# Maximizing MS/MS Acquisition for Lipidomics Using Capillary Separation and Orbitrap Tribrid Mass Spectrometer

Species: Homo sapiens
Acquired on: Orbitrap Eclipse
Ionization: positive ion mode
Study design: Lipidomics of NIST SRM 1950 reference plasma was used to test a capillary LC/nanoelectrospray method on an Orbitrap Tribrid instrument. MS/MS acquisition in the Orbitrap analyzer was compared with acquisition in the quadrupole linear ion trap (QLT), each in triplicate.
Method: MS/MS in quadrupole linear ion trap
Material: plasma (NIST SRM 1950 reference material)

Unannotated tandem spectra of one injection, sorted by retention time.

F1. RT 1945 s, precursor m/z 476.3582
DOMINANT, above 33% of base peak:
149.007, 167.044, 221.121, 224.959, 239.080, 295.156, 299.027, 369.061
INTERMEDIATE, 8-33%:
72.959, 227.053, 281.041, 313.074, 355.057, 381.338

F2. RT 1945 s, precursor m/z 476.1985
DOMINANT, above 33% of base peak:
142.109, 222.082, 227.139, 240.062, 241.030, 372.010
INTERMEDIATE, 8-33%:
223.034, 224.068, 224.899, 225.870, 242.052, 296.982, 298.153, 301.206

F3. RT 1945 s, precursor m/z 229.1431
DOMINANT, above 33% of base peak:
100.048
INTERMEDIATE, 8-33%:
54.981, 56.923, 68.965, 88.083, 95.057, 114.083, 115.036
MINOR, below 8%:
97.060, 101.027, 105.066, 107.965, 150.921, 182.995

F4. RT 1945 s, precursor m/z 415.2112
DOMINANT, above 33% of base peak:
120.096
INTERMEDIATE, 8-33%:
73.046, 91.049, 345.921
MINOR, below 8%:
71.081, 85.104, 99.047, 111.011, 129.092, 133.135, 135.092, 146.971, 216.203, 345.247

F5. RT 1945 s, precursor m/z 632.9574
DOMINANT, above 33% of base peak:
264.262, 266.311, 550.984, 614.709
INTERMEDIATE, 8-33%:
83.028, 354.761, 358.743, 382.846, 424.919, 439.924, 466.956, 509.093
MINOR, below 8%:
252.317, 438.686

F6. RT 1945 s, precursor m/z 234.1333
DOMINANT, above 33% of base peak:
111.006, 154.950, 173.089, 217.215
INTERMEDIATE, 8-33%:
54.951, 56.942, 83.014, 101.022, 129.109, 146.984, 198.942, 216.865
MINOR, below 8%:
85.087, 134.979

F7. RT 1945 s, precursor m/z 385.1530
DOMINANT, above 33% of base peak:
72.948, 149.132, 167.025, 223.077, 225.020, 225.952, 227.018, 239.031, 241.025, 301.050, 331.107
INTERMEDIATE, 8-33%:
90.999, 221.107, 299.033

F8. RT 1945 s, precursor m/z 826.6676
DOMINANT, above 33% of base peak:
184.052
INTERMEDIATE, 8-33%:
643.474, 685.512, 767.561
MINOR, below 8%:
85.994, 165.120, 185.234, 262.279, 263.239, 306.934, 503.230, 643.941, 664.724, 736.430

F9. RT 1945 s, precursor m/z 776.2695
DOMINANT, above 33% of base peak:
385.685, 427.760, 469.767, 511.935, 515.824, 543.898, 579.921, 607.017, 717.046
INTERMEDIATE, 8-33%:
226.974, 484.901, 510.900, 553.991, 592.877

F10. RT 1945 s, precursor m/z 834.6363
DOMINANT, above 33% of base peak:
184.053
INTERMEDIATE, 8-33%:
651.639, 775.606
MINOR, below 8%:
86.054, 146.997, 361.270, 629.573

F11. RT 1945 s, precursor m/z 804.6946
DOMINANT, above 33% of base peak:
183.990, 621.515, 745.529
INTERMEDIATE, 8-33%:
86.104, 146.932, 185.063, 495.257, 551.440, 599.609, 607.359
MINOR, below 8%:
186.085, 313.235, 622.272, 663.559

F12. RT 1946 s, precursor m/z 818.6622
DOMINANT, above 33% of base peak:
184.136
INTERMEDIATE, 8-33%:
185.076, 186.019
MINOR, below 8%:
86.104, 124.958, 635.540, 759.658

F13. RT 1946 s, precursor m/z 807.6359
DOMINANT, above 33% of base peak:
184.035, 624.612
INTERMEDIATE, 8-33%:
86.087, 146.977, 185.042, 748.592, 807.647
MINOR, below 8%:
602.584, 623.563

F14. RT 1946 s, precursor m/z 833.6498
DOMINANT, above 33% of base peak:
184.033, 650.585, 774.555
INTERMEDIATE, 8-33%:
86.061, 146.888, 628.616
MINOR, below 8%:
184.942, 342.377, 649.513, 651.368

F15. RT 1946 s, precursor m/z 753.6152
DOMINANT, above 33% of base peak:
184.011
INTERMEDIATE, 8-33%:
184.950, 186.078
MINOR, below 8%:
86.047, 570.541

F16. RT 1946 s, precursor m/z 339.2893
DOMINANT, above 33% of base peak:
54.907, 57.009, 67.001, 69.054, 71.034, 81.053, 83.047, 95.050, 97.041, 111.095, 121.125, 135.110, 304.285, 322.366

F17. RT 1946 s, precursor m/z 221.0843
DOMINANT, above 33% of base peak:
148.957
INTERMEDIATE, 8-33%:
73.072, 91.047
MINOR, below 8%:
56.928, 75.045, 83.117, 93.062, 97.076, 109.103, 111.033, 121.014, 163.020, 177.018, 209.039

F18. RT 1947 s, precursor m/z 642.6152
DOMINANT, above 33% of base peak:
312.296, 340.418, 607.695, 642.624
INTERMEDIATE, 8-33%:
341.390, 342.004, 342.335, 343.326, 358.178, 369.245, 383.319, 537.425
MINOR, below 8%:
313.373, 330.252

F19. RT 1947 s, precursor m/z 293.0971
DOMINANT, above 33% of base peak:
101.051, 122.999
INTERMEDIATE, 8-33%:
56.969, 95.099, 148.939, 196.936, 237.140, 275.291
MINOR, below 8%:
71.060, 81.082, 83.003, 109.067, 135.045, 181.052

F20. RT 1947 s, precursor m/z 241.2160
DOMINANT, above 33% of base peak:
56.934, 68.886, 83.072, 95.057, 97.035, 105.003, 108.965, 213.109, 223.127
INTERMEDIATE, 8-33%:
54.950, 71.033, 93.077, 121.105, 181.088

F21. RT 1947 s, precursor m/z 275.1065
DOMINANT, above 33% of base peak:
104.997, 123.094, 197.021, 257.304
INTERMEDIATE, 8-33%:
56.968, 94.990, 107.029, 111.048, 121.025, 135.023, 149.001, 161.193, 165.160, 201.204

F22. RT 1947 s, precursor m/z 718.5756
DOMINANT, above 33% of base peak:
184.066
INTERMEDIATE, 8-33%:
185.023
MINOR, below 8%:
428.520, 463.214, 577.396, 579.132, 701.700

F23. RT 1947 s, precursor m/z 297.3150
DOMINANT, above 33% of base peak:
56.966, 225.046, 227.003
INTERMEDIATE, 8-33%:
54.974, 68.962, 73.006, 81.007, 83.066, 91.030, 93.126, 95.127, 228.990, 281.000, 283.059

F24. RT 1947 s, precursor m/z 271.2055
DOMINANT, above 33% of base peak:
229.121, 271.202
INTERMEDIATE, 8-33%:
57.034, 69.042, 71.011, 81.005, 95.039, 109.031, 135.128, 142.054, 146.988, 211.042, 225.083, 253.221

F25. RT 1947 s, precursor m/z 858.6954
DOMINANT, above 33% of base peak:
184.030
INTERMEDIATE, 8-33%:
675.634, 858.708
MINOR, below 8%:
86.040, 125.092, 146.917, 185.058, 799.606

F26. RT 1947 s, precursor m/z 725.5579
DOMINANT, above 33% of base peak:
543.571, 667.493
INTERMEDIATE, 8-33%:
86.061, 102.111, 337.284, 542.424, 579.512, 585.417, 667.815
MINOR, below 8%:
97.031, 146.994, 184.188, 551.402, 666.549

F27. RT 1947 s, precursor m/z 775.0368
DOMINANT, above 33% of base peak:
225.041, 239.022, 314.313, 315.281
INTERMEDIATE, 8-33%:
149.004, 184.050, 221.095, 222.085, 226.975, 240.039, 299.075, 467.940, 509.867, 714.961

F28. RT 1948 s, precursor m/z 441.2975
DOMINANT, above 33% of base peak:
98.991, 352.088
INTERMEDIATE, 8-33%:
158.937
MINOR, below 8%:
81.109, 82.986, 95.083, 97.134, 135.065, 181.149, 315.002, 328.221, 341.323, 381.192, 385.211

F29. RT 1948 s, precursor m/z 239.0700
DOMINANT, above 33% of base peak:
91.021, 221.068, 239.074
INTERMEDIATE, 8-33%:
44.928, 56.988, 73.037, 89.067, 95.029, 105.104, 109.063, 123.036, 133.003, 161.123
MINOR, below 8%:
193.240

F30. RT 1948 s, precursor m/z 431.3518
DOMINANT, above 33% of base peak:
91.084, 166.932, 361.040
INTERMEDIATE, 8-33%:
57.013, 70.990, 72.958, 81.036, 119.047, 134.958, 149.071, 165.047, 344.965, 358.899, 413.330

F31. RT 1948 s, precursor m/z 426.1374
DOMINANT, above 33% of base peak:
228.953, 271.089, 355.759
INTERMEDIATE, 8-33%:
101.056, 349.073
MINOR, below 8%:
56.948, 210.930, 230.783, 246.988, 288.800, 289.129, 383.784, 384.133, 408.429

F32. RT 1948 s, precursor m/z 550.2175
DOMINANT, above 33% of base peak:
384.764, 426.750, 468.862
INTERMEDIATE, 8-33%:
222.113, 227.027, 239.183, 240.103, 241.159, 356.948, 371.066, 383.662, 497.251, 510.854
MINOR, below 8%:
355.936

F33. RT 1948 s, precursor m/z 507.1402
DOMINANT, above 33% of base peak:
104.007, 122.913, 353.785, 381.757
INTERMEDIATE, 8-33%:
124.138, 382.803, 401.060, 412.003, 465.942, 490.467, 500.572
MINOR, below 8%:
184.046, 393.155, 395.674

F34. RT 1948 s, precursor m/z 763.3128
DOMINANT, above 33% of base peak:
184.080
INTERMEDIATE, 8-33%:
185.050, 186.020, 286.206
MINOR, below 8%:
187.109, 746.354

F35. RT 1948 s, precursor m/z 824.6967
DOMINANT, above 33% of base peak:
184.085, 641.738
INTERMEDIATE, 8-33%:
765.646
MINOR, below 8%:
146.970, 185.056, 262.210, 640.606, 641.282

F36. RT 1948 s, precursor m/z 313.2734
DOMINANT, above 33% of base peak:
54.918, 81.016, 90.972, 92.067, 149.058, 150.004, 225.027
INTERMEDIATE, 8-33%:
56.940, 99.035
MINOR, below 8%:
71.075, 79.073, 83.065, 85.099, 153.000

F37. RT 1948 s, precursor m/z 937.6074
DOMINANT, above 33% of base peak:
305.987
INTERMEDIATE, 8-33%:
104.120, 760.695
MINOR, below 8%:
120.851, 146.922, 274.757, 332.804, 563.434, 594.301, 596.235, 652.524, 721.197, 770.686, 834.516

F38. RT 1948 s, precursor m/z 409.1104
DOMINANT, above 33% of base peak:
228.895, 271.012
INTERMEDIATE, 8-33%:
56.925, 68.912, 71.061, 97.080, 110.974, 229.267, 349.343, 391.291
MINOR, below 8%:
101.059, 123.141, 352.858, 353.296

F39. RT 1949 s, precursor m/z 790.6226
DOMINANT, above 33% of base peak:
184.042
INTERMEDIATE, 8-33%:
185.084, 186.172
MINOR, below 8%:
86.076, 125.008, 607.448, 731.581

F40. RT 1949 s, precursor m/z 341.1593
DOMINANT, above 33% of base peak:
56.954, 70.964, 73.005, 85.103, 91.099, 95.076, 99.070
INTERMEDIATE, 8-33%:
54.931, 69.045, 81.068, 83.120, 109.083, 285.274, 324.993

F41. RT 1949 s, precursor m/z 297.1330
DOMINANT, above 33% of base peak:
54.913, 225.118, 227.096
INTERMEDIATE, 8-33%:
69.016, 73.085, 81.094, 91.013, 93.026, 109.021, 121.118, 226.124, 229.012, 280.952, 282.999

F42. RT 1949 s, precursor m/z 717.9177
DOMINANT, above 33% of base peak:
184.091, 386.822, 428.888, 470.899, 485.706, 512.905, 516.885, 580.986, 608.002
INTERMEDIATE, 8-33%:
428.527, 443.709, 523.635, 545.032, 565.993

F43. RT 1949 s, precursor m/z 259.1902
DOMINANT, above 33% of base peak:
111.026, 123.038, 259.194
INTERMEDIATE, 8-33%:
54.951, 56.928, 69.048, 95.065, 101.033, 109.073, 119.082, 129.096, 134.980, 175.125, 203.108

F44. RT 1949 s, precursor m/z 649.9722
DOMINANT, above 33% of base peak:
264.325, 265.326, 371.861, 423.671, 465.955, 508.047, 522.861, 549.988, 631.809
INTERMEDIATE, 8-33%:
267.204, 368.726, 396.795, 454.770, 523.188

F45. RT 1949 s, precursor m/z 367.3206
DOMINANT, above 33% of base peak:
197.028
INTERMEDIATE, 8-33%:
57.046, 59.061, 69.007, 80.976, 83.019, 95.114, 109.060, 111.080
MINOR, below 8%:
54.934, 85.083, 97.012, 293.197, 349.247

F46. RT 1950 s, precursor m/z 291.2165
DOMINANT, above 33% of base peak:
56.931, 105.083, 120.995, 196.996
INTERMEDIATE, 8-33%:
84.979, 109.061, 123.108, 135.010, 161.111, 179.044, 213.170, 215.155, 245.143, 249.283

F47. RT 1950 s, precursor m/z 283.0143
DOMINANT, above 33% of base peak:
88.052, 142.049
INTERMEDIATE, 8-33%:
54.915

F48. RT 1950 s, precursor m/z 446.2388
DOMINANT, above 33% of base peak:
99.009, 359.995
INTERMEDIATE, 8-33%:
73.030, 90.999, 149.037, 166.872, 168.056, 185.162, 203.100, 204.163, 205.017, 325.982, 342.016, 359.007

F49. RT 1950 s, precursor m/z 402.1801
DOMINANT, above 33% of base peak:
99.010, 171.162, 221.965, 225.063, 226.064, 240.040, 296.074
INTERMEDIATE, 8-33%:
100.013, 149.018, 184.993, 221.070, 239.067, 300.006, 314.107

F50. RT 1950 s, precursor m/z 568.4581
DOMINANT, above 33% of base peak:
368.320
INTERMEDIATE, 8-33%:
184.071
MINOR, below 8%:
95.035, 171.029, 203.158, 311.297, 329.183, 365.241, 398.109, 414.427, 431.284, 515.348, 550.382, 550.687

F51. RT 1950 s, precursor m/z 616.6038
DOMINANT, above 33% of base peak:
262.270, 314.383, 356.760, 384.757, 399.703, 426.809, 468.770, 510.860, 552.991, 581.659
INTERMEDIATE, 8-33%:
342.346, 343.258, 441.704, 483.831

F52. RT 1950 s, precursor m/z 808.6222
DOMINANT, above 33% of base peak:
183.981
INTERMEDIATE, 8-33%:
625.613, 749.611
MINOR, below 8%:
86.077, 147.020, 185.067, 603.581

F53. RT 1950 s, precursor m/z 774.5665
DOMINANT, above 33% of base peak:
184.035, 314.292
INTERMEDIATE, 8-33%:
221.091, 225.075, 239.057
MINOR, below 8%:
149.069, 185.062, 222.091, 223.107, 227.017, 240.084, 241.017, 295.079, 299.037

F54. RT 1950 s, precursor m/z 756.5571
DOMINANT, above 33% of base peak:
184.014
INTERMEDIATE, 8-33%:
184.974, 186.016
MINOR, below 8%:
86.062, 570.568

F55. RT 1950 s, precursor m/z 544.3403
DOMINANT, above 33% of base peak:
104.081, 184.096
INTERMEDIATE, 8-33%:
355.309, 383.357, 485.350, 526.330, 527.473
MINOR, below 8%:
73.940, 81.012, 102.007, 147.025, 148.902, 201.989, 326.313

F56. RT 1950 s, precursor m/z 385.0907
DOMINANT, above 33% of base peak:
221.075, 225.022, 239.064, 356.820
INTERMEDIATE, 8-33%:
73.010, 91.013, 99.033, 149.082, 166.966, 227.014, 295.069, 299.120
MINOR, below 8%:
202.133, 280.967

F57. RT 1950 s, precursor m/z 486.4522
DOMINANT, above 33% of base peak:
84.971, 87.912, 111.099, 123.136, 199.086, 204.965, 264.714, 359.925, 397.359, 403.047, 430.767, 433.345, 451.081, 451.421

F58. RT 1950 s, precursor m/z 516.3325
DOMINANT, above 33% of base peak:
102.136, 119.162, 355.294, 516.330
INTERMEDIATE, 8-33%:
56.958, 85.085, 127.026, 327.106, 460.265, 481.326
MINOR, below 8%:
73.978, 354.837, 415.359, 497.924

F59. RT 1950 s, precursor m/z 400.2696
DOMINANT, above 33% of base peak:
56.990, 88.084, 101.018, 111.094, 198.975, 200.082, 221.077, 239.152, 249.207, 267.149, 277.086, 295.283
INTERMEDIATE, 8-33%:
101.997, 128.876

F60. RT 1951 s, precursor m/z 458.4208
DOMINANT, above 33% of base peak:
127.106, 203.122
INTERMEDIATE, 8-33%:
70.998, 74.038, 88.005, 109.010, 135.064, 153.036, 180.875, 181.217, 199.065, 315.333, 398.039, 441.768

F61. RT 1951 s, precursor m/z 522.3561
DOMINANT, above 33% of base peak:
104.069, 184.096
INTERMEDIATE, 8-33%:
56.929, 71.080, 95.100, 105.115, 109.113, 185.014, 463.468, 505.195
MINOR, below 8%:
81.000, 83.090, 337.730, 487.421

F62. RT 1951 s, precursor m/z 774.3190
DOMINANT, above 33% of base peak:
146.959, 184.080, 221.094, 223.062, 225.017, 239.021, 241.071, 315.283, 316.243, 510.963, 571.639, 593.570, 652.594, 717.702

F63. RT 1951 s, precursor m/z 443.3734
DOMINANT, above 33% of base peak:
238.996
INTERMEDIATE, 8-33%:
73.029, 91.055, 149.057, 167.027, 220.871, 221.182, 299.047
MINOR, below 8%:
69.095, 98.994, 202.897, 268.955, 281.068, 354.920

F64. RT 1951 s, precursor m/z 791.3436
DOMINANT, above 33% of base peak:
184.111
INTERMEDIATE, 8-33%:
314.342, 315.272
MINOR, below 8%:
86.103, 124.966, 264.278, 609.584, 651.546, 733.601, 775.312

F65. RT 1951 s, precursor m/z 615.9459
DOMINANT, above 33% of base peak:
313.305, 342.390, 356.023, 383.660, 384.058, 425.881, 440.721, 467.947, 482.790, 510.026, 551.958, 580.581
INTERMEDIATE, 8-33%:
341.350, 399.156

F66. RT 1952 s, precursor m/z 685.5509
DOMINANT, above 33% of base peak:
570.599, 649.652
INTERMEDIATE, 8-33%:
184.017, 430.107, 667.650
MINOR, below 8%:
109.092, 155.038, 202.130, 280.261, 281.260, 359.153, 571.138, 650.785, 668.302

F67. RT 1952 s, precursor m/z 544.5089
DOMINANT, above 33% of base peak:
104.078, 184.124
INTERMEDIATE, 8-33%:
95.054, 123.060, 355.185, 485.173, 527.515
MINOR, below 8%:
56.965, 66.946, 97.056, 107.127, 149.020, 359.211, 386.731

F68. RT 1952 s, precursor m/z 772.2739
DOMINANT, above 33% of base peak:
184.107, 314.326, 315.361, 592.565
INTERMEDIATE, 8-33%:
146.921, 221.098, 225.041, 227.025, 239.016, 240.126, 241.064, 299.183, 570.559, 716.496

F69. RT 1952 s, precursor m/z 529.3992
DOMINANT, above 33% of base peak:
104.098, 184.015
INTERMEDIATE, 8-33%:
102.063, 511.425
MINOR, below 8%:
86.096, 103.120, 346.318

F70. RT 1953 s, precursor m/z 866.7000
DOMINANT, above 33% of base peak:
184.077
INTERMEDIATE, 8-33%:
86.088, 147.029, 661.684, 683.731, 781.650, 807.645, 866.697
MINOR, below 8%:
598.525, 722.523

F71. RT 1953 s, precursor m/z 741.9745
DOMINANT, above 33% of base peak:
184.111, 509.963, 536.919, 618.940
INTERMEDIATE, 8-33%:
383.089, 439.697, 467.311, 468.131, 494.898, 508.906, 510.675, 523.964, 576.891, 699.825

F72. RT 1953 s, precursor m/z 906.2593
DOMINANT, above 33% of base peak:
149.042, 225.056, 239.082, 299.065, 300.077, 355.112, 356.149, 357.008, 359.026, 360.023, 360.936, 429.066, 430.153, 431.144

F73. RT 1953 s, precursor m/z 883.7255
DOMINANT, above 33% of base peak:
184.036, 185.068
INTERMEDIATE, 8-33%:
186.012
MINOR, below 8%:
86.038, 124.983

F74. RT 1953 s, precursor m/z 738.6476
DOMINANT, above 33% of base peak:
184.027
INTERMEDIATE, 8-33%:
185.079, 185.973, 599.553
MINOR, below 8%:
86.031, 95.040, 125.074, 151.067, 313.306, 467.295, 551.605, 557.633, 617.962, 681.747

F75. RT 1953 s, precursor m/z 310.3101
DOMINANT, above 33% of base peak:
56.985, 58.950, 97.007, 101.138
INTERMEDIATE, 8-33%:
54.913, 69.093, 82.980, 122.959, 135.155, 149.033, 249.954, 265.142, 275.226, 293.363

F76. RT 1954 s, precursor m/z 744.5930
DOMINANT, above 33% of base peak:
184.104
INTERMEDIATE, 8-33%:
185.100, 604.583, 621.586
MINOR, below 8%:
622.760

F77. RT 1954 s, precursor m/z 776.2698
DOMINANT, above 33% of base peak:
146.913, 184.047, 239.136, 315.319, 316.389, 426.788, 468.902, 510.895, 514.796, 542.943, 578.949, 593.638, 652.657, 717.564

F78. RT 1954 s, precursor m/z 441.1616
DOMINANT, above 33% of base peak:
99.002
INTERMEDIATE, 8-33%:
159.097, 181.039, 352.103, 356.841, 381.305, 398.696
MINOR, below 8%:
68.948, 81.002, 109.063, 315.008, 370.787, 385.149, 423.166

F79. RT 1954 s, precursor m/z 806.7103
DOMINANT, above 33% of base peak:
184.134
INTERMEDIATE, 8-33%:
623.527
MINOR, below 8%:
86.052, 146.942, 185.094, 601.573, 747.549

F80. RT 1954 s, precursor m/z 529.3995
DOMINANT, above 33% of base peak:
104.131, 183.961
INTERMEDIATE, 8-33%:
102.116, 185.084, 369.241, 512.313
MINOR, below 8%:
80.956, 98.955, 103.133, 111.049, 412.375, 495.556, 512.726, 513.319

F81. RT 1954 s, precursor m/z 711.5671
DOMINANT, above 33% of base peak:
570.611
INTERMEDIATE, 8-33%:
655.546
MINOR, below 8%:
68.924, 71.042, 87.971, 94.932, 97.065, 225.105, 299.271, 395.363, 425.241, 441.315, 528.320, 599.389

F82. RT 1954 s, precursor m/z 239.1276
DOMINANT, above 33% of base peak:
44.910, 72.985, 89.063, 91.034, 104.980, 221.058
INTERMEDIATE, 8-33%:
56.952, 70.984, 81.074, 95.052, 109.047, 123.068, 133.156, 137.025

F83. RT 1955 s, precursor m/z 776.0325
DOMINANT, above 33% of base peak:
384.703, 426.882, 468.848, 510.870, 514.806, 543.000, 578.893, 716.042
INTERMEDIATE, 8-33%:
184.114, 316.289, 441.849, 483.761, 591.973, 606.089

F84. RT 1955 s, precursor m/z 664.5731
DOMINANT, above 33% of base peak:
495.284, 496.249, 552.316, 608.467
INTERMEDIATE, 8-33%:
439.187, 440.199, 551.344, 647.523
MINOR, below 8%:
495.775, 496.748, 498.889, 540.894, 607.453, 623.037

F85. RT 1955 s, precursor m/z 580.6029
DOMINANT, above 33% of base peak:
268.285, 562.717
INTERMEDIATE, 8-33%:
71.095, 94.948, 97.058, 286.317, 312.368
MINOR, below 8%:
69.061, 81.096, 83.003, 85.109, 96.013, 109.097, 240.189

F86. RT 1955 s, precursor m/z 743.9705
DOMINANT, above 33% of base peak:
184.077, 412.723, 454.817, 496.847, 511.858, 538.923, 620.936
INTERMEDIATE, 8-33%:
384.774, 427.516, 427.875, 468.927, 469.833, 526.099, 578.775

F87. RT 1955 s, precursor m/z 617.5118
DOMINANT, above 33% of base peak:
262.222, 263.312, 385.720, 469.906
INTERMEDIATE, 8-33%:
121.052, 135.128, 280.231, 357.983, 384.792, 426.863, 427.857, 512.006, 582.702, 599.613

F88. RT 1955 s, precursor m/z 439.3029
DOMINANT, above 33% of base peak:
327.043, 383.148
INTERMEDIATE, 8-33%:
56.979, 379.335
MINOR, below 8%:
66.926, 71.071, 95.000, 102.082

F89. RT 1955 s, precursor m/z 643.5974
DOMINANT, above 33% of base peak:
339.357, 341.275, 342.406, 343.307, 608.563
INTERMEDIATE, 8-33%:
95.078, 97.060, 247.203, 340.300, 340.752, 344.277, 598.633, 606.550, 625.600

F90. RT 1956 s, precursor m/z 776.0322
DOMINANT, above 33% of base peak:
184.091, 427.777, 469.744, 511.908, 543.901, 579.960, 717.089
INTERMEDIATE, 8-33%:
227.189, 426.936, 484.738, 514.791, 515.861, 607.000, 760.132

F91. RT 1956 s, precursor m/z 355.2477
DOMINANT, above 33% of base peak:
73.009, 91.090, 284.977
INTERMEDIATE, 8-33%:
56.934, 221.075, 249.124, 267.162, 268.941
MINOR, below 8%:
83.070, 95.055, 96.989, 123.039, 165.009, 193.133
